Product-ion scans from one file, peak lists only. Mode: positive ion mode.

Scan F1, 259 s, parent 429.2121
m/z|rel. int.
151.0395|39
249.1479|100

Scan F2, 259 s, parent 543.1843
m/z|rel. int.
543.1852|100

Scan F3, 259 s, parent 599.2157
m/z|rel. int.
249.1487|100
253.0927|26
267.1591|41
273.0903|37
292.0999|31
339.1231|57
358.0920|40
406.2437|61
411.1996|48
429.2121|46
467.2318|33
538.2288|87
543.1846|56
599.2158|95

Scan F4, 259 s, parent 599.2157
m/z|rel. int.
79.0218|38
92.0301|53
149.0587|33
285.1123|76
329.1382|100

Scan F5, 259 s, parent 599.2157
m/z|rel. int.
79.0217|36
149.0599|40
285.1122|47
329.1382|100

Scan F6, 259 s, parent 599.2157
m/z|rel. int.
92.0285|100
329.1376|53

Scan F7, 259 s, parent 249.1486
m/z|rel. int.
227.1642|19
249.1487|100

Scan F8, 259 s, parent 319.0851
m/z|rel. int.
319.0851|100

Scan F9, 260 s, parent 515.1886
m/z|rel. int.
515.1881|100

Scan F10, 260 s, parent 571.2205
m/z|rel. int.
285.1331|100
286.1362|15
302.1596|87
303.1629|14
305.0872|21
314.2325|13
344.0945|24
363.1467|47
475.1961|22
479.1082|13
510.2336|58
511.2375|16
515.1886|28
571.2205|73

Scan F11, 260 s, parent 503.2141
m/z|rel. int.
466.2275|12
484.7214|23
485.7236|6
487.3415|100
488.3448|33
489.3473|6
503.2142|56

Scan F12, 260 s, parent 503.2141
m/z|rel. int.
176.9890|88
194.9993|100

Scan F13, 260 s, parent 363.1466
m/z|rel. int.
240.0577|11
253.1068|12
285.1331|100
286.1362|15
302.1596|87
303.1629|14
305.0872|21
307.1151|49
314.2325|13
329.1747|24
330.1930|12
333.1700|7
344.0945|24
363.1467|47

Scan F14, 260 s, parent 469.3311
m/z|rel. int.
469.3315|100

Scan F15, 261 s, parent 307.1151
m/z|rel. int.
92.0254|8
307.1150|100

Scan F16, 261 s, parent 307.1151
m/z|rel. int.
92.0270|16
307.1142|100

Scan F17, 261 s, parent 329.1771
m/z|rel. int.
176.0084|36
191.9772|16
203.9998|32
219.0096|19
219.9721|30
223.9431|20
236.9748|17
240.9870|100
256.0884|36
256.9593|38
273.9620|27
282.0135|16
301.9569|88
319.0009|39

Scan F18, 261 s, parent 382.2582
m/z|rel. int.
290.2111|41
382.2584|100

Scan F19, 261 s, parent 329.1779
m/z|rel. int.
79.0218|100
92.0260|5
98.9844|7

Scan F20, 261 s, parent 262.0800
m/z|rel. int.
217.0148|9
217.0816|7
218.0163|9
219.0103|43
219.1017|10
221.0059|15
223.0731|5
225.0930|6
238.0969|8
251.1644|31
252.1679|5
256.0892|100
257.0872|10
262.0804|34

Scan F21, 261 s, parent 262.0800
m/z|rel. int.
79.0218|99
107.0000|16
116.0052|100
125.0107|19
134.9789|11
137.0016|11
146.0072|58
193.0716|12

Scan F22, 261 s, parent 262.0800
m/z|rel. int.
79.0216|100
106.9998|13
116.0049|95
125.0103|20
137.0016|19
146.0066|57
197.9583|12
197.9742|14

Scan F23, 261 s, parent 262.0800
m/z|rel. int.
79.0213|100
116.0048|92
146.0063|47
196.9556|18
197.9736|23

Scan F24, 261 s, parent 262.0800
m/z|rel. int.
79.0216|90
116.0049|100
137.0016|34
146.0067|55
197.9748|41

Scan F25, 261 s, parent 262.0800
m/z|rel. int.
79.0215|100
116.0049|96
197.9742|53

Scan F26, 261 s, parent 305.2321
m/z|rel. int.
217.0148|9
218.0163|9
219.0103|41
221.0059|14
223.0731|5
225.0930|5
251.1644|30
252.1679|5
256.0892|100
257.0872|10
262.0804|33
263.0784|5
264.0757|6
305.2324|7

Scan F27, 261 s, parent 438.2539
m/z|rel. int.
174.0915|12
251.1538|11
438.2538|100

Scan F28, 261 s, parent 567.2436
m/z|rel. int.
176.0086|34
191.9774|18
204.0000|33
219.0099|18
219.9724|29
223.9433|21
236.9750|20
240.9872|100
256.9595|34
273.9623|26
282.0138|16
301.9573|83
319.0012|37
428.1910|19

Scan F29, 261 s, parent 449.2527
m/z|rel. int.
257.1280|65
258.1316|10
377.1590|18
449.2527|100

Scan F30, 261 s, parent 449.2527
m/z|rel. int.
85.0287|73
269.1901|100
449.2509|79

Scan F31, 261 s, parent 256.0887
m/z|rel. int.
79.0216|24
81.0703|25
92.0285|15
133.9591|100
149.9540|20
151.9697|34
177.9489|48
195.9595|99

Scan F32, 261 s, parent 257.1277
m/z|rel. int.
257.1280|100

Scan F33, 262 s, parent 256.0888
m/z|rel. int.
175.9832|5
176.9895|4
217.0148|9
217.0816|7
218.0163|9
219.0103|43
219.1017|10
221.0059|15
223.0731|5
225.0930|6
238.0969|8
251.1644|31
252.1679|5
256.0892|100

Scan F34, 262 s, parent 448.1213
m/z|rel. int.
217.0148|9
218.0163|9
219.0103|43
219.1017|10
221.0059|15
251.1644|31
256.0892|100
257.0872|10
262.0804|34
295.0964|25
339.1782|12
375.1770|8
414.1834|10
448.1214|15

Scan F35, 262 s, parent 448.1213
m/z|rel. int.
185.9643|50
191.9536|100
204.9622|49
209.9647|46
293.9859|50
311.9962|45

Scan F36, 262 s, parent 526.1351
m/z|rel. int.
150.9509|18
167.9539|15
185.9641|61
191.9534|100
196.9577|13
204.9615|28
209.9643|41
245.9632|18
293.9838|45
311.9950|35
430.1115|14
448.1203|48
526.1320|24

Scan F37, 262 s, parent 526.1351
m/z|rel. int.
185.9651|84
191.9538|100
204.9619|37
209.9647|58
245.9645|37
293.9856|73
311.9955|48
448.1227|72
526.1321|31

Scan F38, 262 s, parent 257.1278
m/z|rel. int.
61.0113|7
72.9377|3
79.0216|7
90.9480|5
134.9561|55
150.9510|63
152.9667|50
168.9617|31
178.9459|55
196.9564|100
219.9723|5

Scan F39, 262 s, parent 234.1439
m/z|rel. int.
225.6307|20
234.1439|100

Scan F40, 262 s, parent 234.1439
m/z|rel. int.
144.0807|100

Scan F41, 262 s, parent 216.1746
m/z|rel. int.
216.1746|100

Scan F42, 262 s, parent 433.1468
m/z|rel. int.
92.0291|31
433.1460|100

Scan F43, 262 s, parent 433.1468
m/z|rel. int.
433.1502|100

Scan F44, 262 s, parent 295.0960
m/z|rel. int.
217.0148|9
218.0163|9
219.0103|43
219.1017|10
221.0059|15
225.0930|6
238.0969|8
251.1644|31
252.1679|5
256.0892|100
257.0872|10
262.0804|34
264.0760|5
295.0964|25

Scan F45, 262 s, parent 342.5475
m/z|rel. int.
297.0373|35
331.0409|13
332.0401|100
333.0415|21
337.1907|93
338.1869|24

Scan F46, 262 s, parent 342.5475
m/z|rel. int.
79.0216|100
92.0280|44
292.0318|65
297.0389|53
301.0365|47

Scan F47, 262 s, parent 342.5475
m/z|rel. int.
79.0216|100
92.0287|26
283.0263|29
292.0328|52
297.0393|44
301.0378|29

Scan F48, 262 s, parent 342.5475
m/z|rel. int.
79.0217|100
92.0273|52
283.0275|38
292.0327|49

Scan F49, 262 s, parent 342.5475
m/z|rel. int.
79.0216|100
92.0269|47
297.0383|31
331.0409|33

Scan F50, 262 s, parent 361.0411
m/z|rel. int.
297.0373|17
331.0409|7
332.0401|50
333.0415|11
337.1907|46
338.1869|12
351.0355|11
361.0411|100

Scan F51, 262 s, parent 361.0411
m/z|rel. int.
79.0216|100
262.0313|37
292.0317|70
297.0392|44
301.0380|41

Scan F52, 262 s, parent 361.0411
m/z|rel. int.
79.0216|100
92.0277|57
292.0333|70
297.0384|43

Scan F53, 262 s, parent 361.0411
m/z|rel. int.
79.0213|100
92.0275|51
262.0297|49
292.0319|50
297.0378|55
301.0369|54
322.0342|49

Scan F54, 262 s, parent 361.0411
m/z|rel. int.
79.0216|100
297.0390|30
331.0401|27

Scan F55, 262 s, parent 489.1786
m/z|rel. int.
342.0802|19
392.1697|19
393.1536|25
394.1557|5
423.1836|7
425.1800|14
426.1775|6
428.1913|100
429.1942|20
433.1469|35
434.1497|9
434.1807|17
470.1830|12
489.1786|79

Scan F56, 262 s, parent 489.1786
m/z|rel. int.
63.9983|2
79.0216|100

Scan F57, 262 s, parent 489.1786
m/z|rel. int.
63.9983|4
79.0216|100

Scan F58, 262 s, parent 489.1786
m/z|rel. int.
79.0216|100
92.0261|6

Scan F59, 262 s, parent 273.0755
m/z|rel. int.
273.0755|100

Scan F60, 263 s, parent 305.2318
m/z|rel. int.
81.0703|55
92.0283|100
